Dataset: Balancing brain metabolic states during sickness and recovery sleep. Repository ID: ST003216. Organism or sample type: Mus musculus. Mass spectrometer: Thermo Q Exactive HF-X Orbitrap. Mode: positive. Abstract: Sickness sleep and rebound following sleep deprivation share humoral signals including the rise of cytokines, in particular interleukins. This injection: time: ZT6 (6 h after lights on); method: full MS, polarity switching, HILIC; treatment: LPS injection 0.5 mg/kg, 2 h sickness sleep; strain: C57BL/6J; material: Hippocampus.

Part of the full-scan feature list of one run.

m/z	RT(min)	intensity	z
198.076	9.79	3.8e5	-
114.066	9.81	4.7e6	-
239.139	9.81	3.0e6	-
450.018	9.81	1.9e6	1
506.014	9.81	1.1e6	-
615.154	9.81	1.1e6	1
560.090	9.81	9.2e5	-
235.092	9.81	7.8e5	-
639.124	9.81	6.7e5	-
855.065	9.83	3.5e6	1
776.083	9.83	1.5e6	1
107.007	9.83	6.8e5	-
107.009	9.83	5.4e5	-
604.000	9.83	4.3e5	-
136.062	9.85	4.1e6	-
353.062	9.85	1.1e6	-
175.083	9.85	8.9e5	-
697.101	9.85	5.0e5	-
119.090	9.85	3.7e5	-
245.042	9.85	2.6e5	-
371.036	9.87	4.4e5	-
611.011	9.87	3.8e5	-
108.081	9.87	2.7e5	-
490.073	9.89	4.8e6	1
124.097	9.89	1.8e6	-
710.074	9.89	1.4e6	1
250.093	9.89	1.2e6	-
343.012	9.89	7.8e5	-
298.097	9.89	5.2e5	-
353.114	9.90	1.2e6	-
220.004	9.90	9.5e5	-
133.080	9.90	8.8e5	-
631.092	9.90	6.6e5	-
278.125	9.90	5.7e5	-
466.020	9.90	5.4e5	-
271.105	9.90	4.8e5	-
180.087	9.90	4.8e5	-
851.093	9.90	3.9e5	-
186.078	9.90	3.6e5	-
194.085	9.92	5.5e6	-
424.064	9.92	4.5e6	1
128.107	9.92	3.3e6	-
565.083	9.92	1.1e6	-
164.008	9.94	1.1e6	-
247.129	9.94	1.0e6	-
422.978	9.94	7.1e5	-
589.029	9.94	6.4e5	-
305.027	9.94	6.1e5	-
142.029	9.94	5.8e5	-
142.040	9.94	4.5e5	-
299.970	9.94	4.0e5	-
687.005	9.94	3.4e5	-
448.009	9.94	3.1e5	-
545.987	9.96	1.8e6	-
152.128	9.96	1.6e6	-
459.009	9.96	4.9e5	-
142.012	9.96	4.6e5	-
221.077	9.96	3.8e5	-
643.963	9.96	3.1e5	-
98.984	9.98	5.0e6	-
502.944	9.98	2.9e6	1
379.936	9.98	7.5e5	-
207.124	9.98	5.7e5	-
446.119	9.98	2.9e5	-
482.955	9.98	2.6e5	-
486.985	9.98	2.5e5	-
193.998	10.00	1.7e6	-
317.990	10.00	1.1e6	-
465.078	10.00	6.1e5	-
146.980	10.00	5.3e5	-
248.087	10.00	4.2e5	-
240.003	10.00	3.1e5	-
459.902	10.02	5.1e6	1
481.884	10.02	3.4e5	-
372.045	10.02	3.2e5	-
140.011	10.03	3.9e6	-
335.073	10.03	1.6e6	1
212.090	10.03	5.7e5	-
338.076	10.05	2.9e6	1
97.028	10.05	1.6e6	-
116.011	10.05	1.4e6	-
514.837	10.05	5.0e5	-
433.887	10.05	4.7e5	-
443.942	10.05	4.5e5	-
248.053	10.05	3.1e5	-
294.938	10.05	2.7e5	-
135.102	10.07	2.9e6	-
81.033	10.07	1.3e6	-
400.900	10.07	1.2e6	-
274.948	10.07	9.5e5	-
127.039	10.07	5.5e5	-
181.071	10.07	5.2e5	-
494.847	10.07	4.5e5	-
400.970	10.07	3.5e5	-
636.759	10.07	3.2e5	-
120.966	10.07	2.8e5	-
399.904	10.07	2.8e5	-
620.799	10.07	2.7e5	-
422.035	10.07	2.7e5	-
85.028	10.07	2.4e5	-
